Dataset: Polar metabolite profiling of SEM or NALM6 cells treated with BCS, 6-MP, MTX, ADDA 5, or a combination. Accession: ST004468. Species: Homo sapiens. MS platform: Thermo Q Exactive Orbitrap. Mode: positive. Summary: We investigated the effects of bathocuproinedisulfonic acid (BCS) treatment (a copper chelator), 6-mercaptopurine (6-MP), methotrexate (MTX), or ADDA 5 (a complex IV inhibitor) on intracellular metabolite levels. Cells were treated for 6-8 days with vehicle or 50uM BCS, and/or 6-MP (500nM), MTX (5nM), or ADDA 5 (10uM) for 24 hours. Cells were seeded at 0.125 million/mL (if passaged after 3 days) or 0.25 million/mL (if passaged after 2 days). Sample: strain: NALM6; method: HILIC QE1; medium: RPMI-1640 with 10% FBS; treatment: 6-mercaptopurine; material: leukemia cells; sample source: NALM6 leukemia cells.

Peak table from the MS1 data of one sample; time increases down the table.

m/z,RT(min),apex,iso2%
258.169,2.09,4.6e5,-
101.059,2.09,4.4e5,-
294.115,2.09,4.1e5,-
394.106,2.09,3.9e5,-
288.253,2.09,3.8e5,-
181.122,2.09,3.5e5,-
568.338,2.09,3.2e5,-
252.059,2.09,3.0e5,-
211.132,2.09,2.9e5,-
245.174,2.09,2.9e5,-
608.386,2.09,2.3e5,-
120.102,2.09,2.3e5,-
238.089,2.09,2.3e5,-
193.122,2.09,2.3e5,-
128.070,2.09,2.2e5,-
139.111,2.09,2.1e5,-
135.080,2.09,2.0e5,-
340.211,2.09,1.9e5,-
155.106,2.09,1.8e5,-
192.138,2.12,9.3e5,-
295.211,2.12,8.8e5,-
214.180,2.12,6.6e5,-
494.323,2.12,5.7e5,-
435.042,2.12,4.3e5,-
536.096,2.12,4.3e5,-
193.158,2.12,4.1e5,-
260.185,2.12,4.0e5,-
392.028,2.12,3.6e5,-
149.132,2.12,2.8e5,-
288.289,2.12,2.6e5,-
112.075,2.12,2.5e5,-
234.148,2.12,2.3e5,-
200.164,2.12,2.2e5,-
175.148,2.12,2.2e5,-
515.068,2.14,9.5e5,-
242.174,2.14,9.2e5,-
236.047,2.14,8.3e5,-
476.306,2.14,8.1e5,-
529.047,2.14,7.1e5,-
520.332,2.14,6.7e5,-
217.107,2.14,4.8e5,-
184.169,2.14,4.7e5,-
166.159,2.14,4.4e5,-
400.243,2.14,4.4e5,-
427.095,2.14,4.2e5,-
85.076,2.14,3.9e5,-
564.358,2.14,2.9e5,-
308.232,2.14,2.8e5,-
112.087,2.14,2.8e5,-
156.076,2.14,2.3e5,-
117.066,2.14,2.2e5,-
445.051,2.17,9.0e5,-
432.280,2.17,8.8e5,-
368.036,2.17,8.0e5,-
216.195,2.17,7.5e5,-
343.295,2.17,6.4e5,-
122.071,2.17,4.6e5,-
163.133,2.17,3.7e5,-
240.159,2.17,3.2e5,-
243.206,2.17,2.8e5,-
346.157,2.17,2.6e5,-
287.232,2.17,2.5e5,-
228.159,2.17,2.3e5,-
222.123,2.20,7.5e5,-
528.179,2.20,6.6e5,-
302.196,2.20,4.6e5,-
219.056,2.20,3.8e5,-
506.086,2.20,3.6e5,-
365.008,2.20,3.2e5,-
307.092,2.20,2.9e5,-
259.119,2.20,2.5e5,-
126.066,2.20,1.6e5,-
124.123,2.22,4.2e5,-
82.052,2.25,8.1e5,-
252.097,2.25,5.9e5,-
369.351,2.25,4.7e5,-
419.119,2.25,4.6e5,-
166.108,2.25,3.6e5,-
435.150,2.25,3.1e5,-
288.082,2.25,3.1e5,-
131.085,2.25,1.7e5,-
298.103,2.28,7.9e5,-
193.143,2.28,6.9e5,-
120.068,2.28,6.4e5,-
437.075,2.28,3.6e5,-
420.028,2.28,3.0e5,-
251.175,2.28,2.7e5,-
180.101,2.28,2.6e5,-
239.046,2.28,2.3e5,-
505.112,2.28,2.0e5,-
859.601,2.28,1.7e5,-
115.050,2.28,1.6e5,-
296.087,2.30,5.7e5,-
493.119,2.30,5.6e5,-
280.092,2.30,5.5e5,-
295.053,2.30,4.2e5,-
314.097,2.30,3.8e5,-
256.068,2.30,3.0e5,-
124.094,2.30,2.9e5,-
178.108,2.30,2.8e5,-
196.119,2.30,2.7e5,-
387.129,2.30,2.6e5,-
312.082,2.30,2.5e5,-
328.077,2.33,2.9e5,-
844.651,2.33,2.4e5,-
308.069,2.33,2.2e5,-
196.084,2.36,2.3e5,-
211.045,2.38,8.3e5,-
255.061,2.38,7.8e5,-
147.055,2.38,7.5e5,-
232.108,2.38,6.7e5,-
296.123,2.38,6.1e5,-
522.080,2.38,6.1e5,-
193.060,2.38,5.7e5,-
150.078,2.38,5.0e5,-
315.009,2.38,5.0e5,-
261.048,2.38,4.9e5,-
174.148,2.38,4.8e5,-
394.069,2.38,4.8e5,-
409.030,2.38,4.7e5,-
376.059,2.38,4.6e5,-
351.082,2.38,4.5e5,-
485.110,2.38,4.0e5,-
331.139,2.38,3.9e5,-
282.108,2.38,3.9e5,-
369.038,2.38,3.8e5,-
247.118,2.38,3.7e5,-
355.171,2.38,3.6e5,-
308.087,2.38,3.5e5,-
299.003,2.38,3.4e5,-
253.081,2.38,3.3e5,-
253.117,2.38,3.0e5,-
363.058,2.38,3.0e5,-
290.113,2.38,3.0e5,-
260.102,2.38,2.9e5,-
631.079,2.38,2.8e5,-
612.119,2.38,2.8e5,-
260.063,2.38,2.8e5,-
362.157,2.38,2.7e5,-
537.190,2.38,2.7e5,-
383.155,2.38,2.7e5,-
330.336,2.38,2.6e5,-
748.577,2.38,2.5e5,-
800.613,2.38,2.4e5,-
84.285,2.38,2.2e5,-
267.083,2.38,2.2e5,-
321.119,2.38,2.2e5,-
95.060,2.38,2.1e5,-
292.092,2.38,2.1e5,-
180.065,2.38,2.1e5,-
263.102,2.38,2.1e5,-
108.068,2.38,2.0e5,-
306.107,2.38,1.9e5,-
484.253,2.38,1.8e5,-
308.123,2.38,1.7e5,-
295.092,2.41,9.5e5,-
278.113,2.41,8.9e5,-
261.086,2.41,7.9e5,-
239.049,2.41,7.4e5,-
220.071,2.41,7.0e5,-
478.091,2.41,6.9e5,-
322.102,2.41,6.3e5,-
309.107,2.41,6.3e5,-
264.097,2.41,6.3e5,-
208.108,2.41,6.1e5,-
233.091,2.41,5.9e5,-
179.081,2.41,5.2e5,-
310.110,2.41,5.1e5,-
423.150,2.41,4.6e5,-
208.015,2.41,4.3e5,-
164.081,2.41,4.3e5,-
421.135,2.41,4.3e5,-
364.059,2.41,4.2e5,-
220.107,2.41,4.2e5,-
221.055,2.41,4.1e5,-
231.123,2.41,3.6e5,-
535.021,2.41,3.6e5,-
211.107,2.41,3.4e5,-
238.968,2.41,3.3e5,-
363.079,2.41,3.1e5,-
200.055,2.41,3.1e5,-
300.289,2.41,3.1e5,-
191.081,2.41,2.9e5,-
277.081,2.41,2.9e5,-
238.118,2.41,2.8e5,-
476.075,2.41,2.7e5,-
437.166,2.41,2.6e5,-
277.043,2.41,2.5e5,-
136.075,2.41,2.4e5,-
327.022,2.41,2.3e5,-
137.059,2.41,2.3e5,-
286.097,2.41,2.1e5,-
349.150,2.41,2.1e5,-
156.138,2.41,2.1e5,-
147.091,2.41,2.0e5,-
142.122,2.41,1.9e5,-
285.071,2.41,1.3e5,-
237.098,2.44,8.4e5,-
176.081,2.44,7.5e5,-
395.053,2.44,6.8e5,-
